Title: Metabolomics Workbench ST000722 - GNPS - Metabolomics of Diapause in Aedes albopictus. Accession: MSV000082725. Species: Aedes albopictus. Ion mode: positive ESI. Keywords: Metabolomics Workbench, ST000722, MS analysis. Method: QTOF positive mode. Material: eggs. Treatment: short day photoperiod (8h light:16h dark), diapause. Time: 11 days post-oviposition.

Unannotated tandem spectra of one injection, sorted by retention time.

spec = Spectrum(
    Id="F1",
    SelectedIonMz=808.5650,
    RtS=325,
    mz_values=[207.998, 339.288, 575.503, 601.518, 623.502, 721.485, 750.507, 791.543],
    intensity_values=[16, 4, 35, 12, 100, 6, 3, 8]
)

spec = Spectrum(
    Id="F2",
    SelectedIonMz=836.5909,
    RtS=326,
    mz_values=[184.073, 778.538, 836.592],
    intensity_values=[10, 100, 29]
)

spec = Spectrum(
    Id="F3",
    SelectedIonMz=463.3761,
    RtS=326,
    mz_values=[91.059, 105.066, 107.085, 119.086, 121.067, 121.098, 165.090, 193.077, 193.089, 211.096, 256.281, 338.323, 338.343, 338.360, 430.084, 445.378, 445.450, 463.371],
    intensity_values=[4, 3, 6, 8, 3, 6, 51, 7, 17, 21, 5, 6, 25, 4, 6, 20, 11, 100]
)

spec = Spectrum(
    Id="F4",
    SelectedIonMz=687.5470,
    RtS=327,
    mz_values=[149.023, 184.073, 279.159, 280.162, 391.284, 392.289, 545.453, 546.458, 669.540],
    intensity_values=[6, 41, 7, 4, 11, 20, 11, 100, 4]
)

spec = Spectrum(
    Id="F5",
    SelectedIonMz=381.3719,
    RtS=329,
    mz_values=[102.129, 103.086, 103.130, 135.120, 137.129, 149.025, 205.084, 244.206, 251.046, 260.958, 298.312, 298.327, 299.315, 309.317, 310.326, 340.360, 363.354, 381.377],
    intensity_values=[17, 5, 8, 1, 2, 4, 2, 1, 5, 1, 3, 1, 11, 3, 3, 7, 5, 100]
)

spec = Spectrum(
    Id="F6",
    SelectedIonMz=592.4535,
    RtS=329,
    mz_values=[149.092, 185.155, 189.096, 276.159, 278.177, 304.148, 322.164, 335.261, 337.274, 457.285, 518.408, 557.414, 557.458, 574.485, 574.505, 575.377, 575.449, 592.458],
    intensity_values=[2, 3, 2, 4, 9, 4, 10, 4, 6, 3, 3, 2, 2, 2, 3, 6, 1, 100]
)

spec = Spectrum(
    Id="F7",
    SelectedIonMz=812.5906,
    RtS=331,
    mz_values=[184.072, 625.523, 626.520, 627.525, 754.538],
    intensity_values=[10, 5, 8, 36, 100]
)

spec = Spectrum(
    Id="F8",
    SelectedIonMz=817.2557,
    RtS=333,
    mz_values=[59.062, 184.074, 325.216, 337.232, 362.267, 426.178, 431.256, 481.238, 482.238, 487.330, 488.331, 601.512, 601.543, 704.522, 759.594, 800.543, 800.592, 817.258],
    intensity_values=[4, 8, 4, 5, 4, 2, 5, 2, 2, 6, 10, 7, 6, 7, 7, 5, 6, 100]
)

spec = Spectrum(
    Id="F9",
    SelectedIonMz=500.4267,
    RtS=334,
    mz_values=[165.092, 229.182, 257.212, 283.228, 311.258, 387.395, 465.392, 483.406, 483.454, 500.434],
    intensity_values=[3, 11, 33, 31, 14, 6, 100, 9, 5, 31]
)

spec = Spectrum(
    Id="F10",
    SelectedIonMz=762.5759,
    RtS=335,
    mz_values=[184.073, 337.272, 577.510, 621.488, 704.522],
    intensity_values=[16, 4, 10, 59, 100]
)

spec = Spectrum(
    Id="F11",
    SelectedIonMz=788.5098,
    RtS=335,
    mz_values=[184.073, 602.525, 603.527, 645.488, 646.489, 647.495, 730.540, 788.519],
    intensity_values=[12, 5, 26, 5, 9, 56, 98, 100]
)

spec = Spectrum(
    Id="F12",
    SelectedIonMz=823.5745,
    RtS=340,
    mz_values=[220.037, 286.072, 304.080, 336.329, 502.500, 520.510, 730.543, 787.565, 805.573, 823.583],
    intensity_values=[3, 2, 4, 2, 11, 52, 2, 2, 4, 100]
)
